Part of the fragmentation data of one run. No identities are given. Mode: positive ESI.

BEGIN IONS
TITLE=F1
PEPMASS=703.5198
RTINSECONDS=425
99.0740 14
101.0899 27
108.0810 26
115.0682 32
117.0858 100
137.1048 40
157.1198 34
166.1261 63
175.1311 68
176.1351 16
204.1517 14
231.1607 17
233.1734 65
291.2208 13
309.2997 12
349.2592 19
365.1425 31
599.4335 18
END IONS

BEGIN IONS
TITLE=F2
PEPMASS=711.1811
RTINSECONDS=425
99.0752 22
108.0807 41
115.0706 19
117.0868 100
118.0909 16
137.1050 45
166.1242 34
175.1314 36
186.1215 40
214.1346 18
233.1757 29
244.1678 27
365.1377 39
366.1354 21
447.2915 21
505.3316 24
707.5958 20
708.5801 22
END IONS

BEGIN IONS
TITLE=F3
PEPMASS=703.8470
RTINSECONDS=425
79.0590 16
99.0803 22
101.0893 24
108.0799 66
115.0718 42
117.0859 71
137.1028 23
157.1194 28
166.1222 26
166.1472 13
173.1148 19
175.1316 100
176.1335 19
233.1725 44
291.2137 30
309.2325 13
365.1375 52
425.3116 13
END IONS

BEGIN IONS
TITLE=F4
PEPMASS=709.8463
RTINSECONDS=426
87.0368 22
117.0853 46
137.1012 40
166.1252 49
175.1277 50
186.1214 26
195.1473 33
214.1356 19
215.1490 50
233.1741 50
302.2008 20
365.1344 100
366.1362 20
447.2995 24
563.3672 24
707.5003 25
707.5761 29
707.6234 20
END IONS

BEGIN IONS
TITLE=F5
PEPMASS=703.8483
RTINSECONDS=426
87.0370 17
115.0698 16
117.0869 81
137.1050 9
157.1195 12
159.1381 13
166.1255 23
175.1303 100
176.1358 16
195.1471 10
233.1739 34
262.1951 12
291.2197 18
291.7174 10
365.1332 73
366.1313 11
425.3118 10
588.3124 10
END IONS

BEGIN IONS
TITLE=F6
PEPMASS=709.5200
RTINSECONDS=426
101.0915 26
108.0817 62
115.0690 27
117.0862 77
137.1044 17
157.1183 16
166.1273 32
175.1288 80
204.1534 18
215.1553 29
224.1680 41
233.1723 24
365.1356 100
366.1258 18
447.3124 35
505.3365 23
622.4118 17
707.5775 38
END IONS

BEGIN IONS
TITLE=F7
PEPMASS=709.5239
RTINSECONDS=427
87.0378 17
117.0896 32
137.1015 30
157.1164 17
166.1293 15
175.1336 44
186.1211 17
195.1485 25
215.1417 25
233.1706 27
365.1378 100
389.2480 16
398.2892 16
447.2977 16
505.3329 34
679.4711 18
706.1433 14
707.5784 16
END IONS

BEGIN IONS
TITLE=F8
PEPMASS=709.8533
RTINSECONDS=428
87.0391 25
108.0782 30
117.0861 66
137.1044 35
157.1233 20
166.1248 42
175.1306 58
186.1193 26
195.1443 54
196.1393 28
215.1488 24
233.1764 42
273.1896 29
365.1283 100
366.1497 31
389.2537 25
447.2947 25
505.3293 20
END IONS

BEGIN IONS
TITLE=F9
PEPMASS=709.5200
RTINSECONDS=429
99.0809 18
108.0804 35
117.0876 51
118.0900 19
157.1244 16
166.1244 49
175.1323 37
186.1193 28
195.1492 22
206.1385 19
215.1549 26
224.1675 18
231.1529 17
233.1741 22
365.1355 100
447.2963 17
679.4573 16
707.5836 35
END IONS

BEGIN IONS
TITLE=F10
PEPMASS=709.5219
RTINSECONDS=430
99.0742 36
108.0817 60
117.0850 49
137.1033 32
157.1195 29
166.1278 31
175.1338 35
186.1195 47
215.1478 30
233.1756 44
244.1647 21
291.2125 21
365.1346 100
389.2428 23
447.2941 28
563.3664 19
679.4491 25
707.5731 23
END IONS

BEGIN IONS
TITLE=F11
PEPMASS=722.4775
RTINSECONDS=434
87.0391 23
99.0748 47
101.0897 22
115.0719 25
117.0852 100
137.1016 26
166.1250 29
175.1304 48
195.1478 29
233.1726 39
291.2187 38
344.9061 21
468.3100 31
496.3297 26
551.3333 22
607.3851 35
663.4432 51
664.4513 33
END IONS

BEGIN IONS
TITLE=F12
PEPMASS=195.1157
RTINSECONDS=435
87.0392 19
89.0542 77
133.0797 100
134.9651 16
135.0380 15
135.9170 20
151.0972 24
153.9306 14
156.0413 18
170.9446 36
172.9405 40
177.1615 13
188.9631 37
END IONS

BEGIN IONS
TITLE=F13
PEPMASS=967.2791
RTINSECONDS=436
223.0638 23
299.0622 33
355.0694 100
356.0688 35
357.0727 22
359.0273 19
371.0990 95
372.1011 33
373.1062 14
429.0879 71
430.0931 24
431.0870 21
445.1133 31
446.1245 15
447.1129 13
503.1076 13
889.2328 14
890.2327 19
END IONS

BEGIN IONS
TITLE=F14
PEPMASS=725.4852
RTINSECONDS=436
99.0722 26
101.0918 31
108.0809 28
115.0714 47
117.0858 68
137.1046 29
166.1275 24
175.1300 100
195.1468 27
233.1714 29
291.2174 42
467.3061 26
551.3275 24
607.3880 28
663.4473 38
664.4528 28
685.4384 28
723.8378 26
END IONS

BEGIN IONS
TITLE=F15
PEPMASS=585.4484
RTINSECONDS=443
108.0830 7
143.0040 7
204.1469 9
224.9725 6
237.0241 7
241.1909 6
315.0500 6
347.2945 7
365.1519 12
456.9630 5
506.7490 5
508.2471 5
524.5398 7
529.3909 8
550.8792 10
565.4913 6
583.2485 7
585.4474 100
END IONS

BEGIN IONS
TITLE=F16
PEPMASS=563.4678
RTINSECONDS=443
209.1151 34
237.1136 32
238.1108 10
281.2924 17
282.2791 100
283.2814 15
293.1761 31
299.3068 27
300.3112 9
309.3238 8
310.3116 96
311.3138 12
327.3420 14
328.3319 6
337.1069 5
507.3956 21
508.4091 12
563.4653 40
END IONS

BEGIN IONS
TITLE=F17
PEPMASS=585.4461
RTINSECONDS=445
87.0384 78
95.0819 78
137.9655 59
196.1384 84
203.1608 63
243.1122 78
269.0746 63
271.8473 88
274.1067 69
283.2598 81
309.7984 75
359.0324 63
475.9941 66
481.2517 100
522.6823 69
526.8184 72
538.3483 69
583.8189 63
END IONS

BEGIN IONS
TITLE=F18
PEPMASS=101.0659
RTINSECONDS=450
88.9965 11
97.0222 5
101.0651 100
END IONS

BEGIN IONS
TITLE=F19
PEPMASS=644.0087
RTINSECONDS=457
105.0349 8
150.9306 9
323.0927 9
363.3793 13
384.7883 9
516.5466 9
519.7408 10
526.6978 10
553.7239 9
556.5345 12
563.2538 9
569.1571 9
572.8619 12
587.8663 10
607.2900 9
607.9923 14
630.1910 8
644.0101 100
END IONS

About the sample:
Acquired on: maXis
Run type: blank
Project: DrugMetabolism
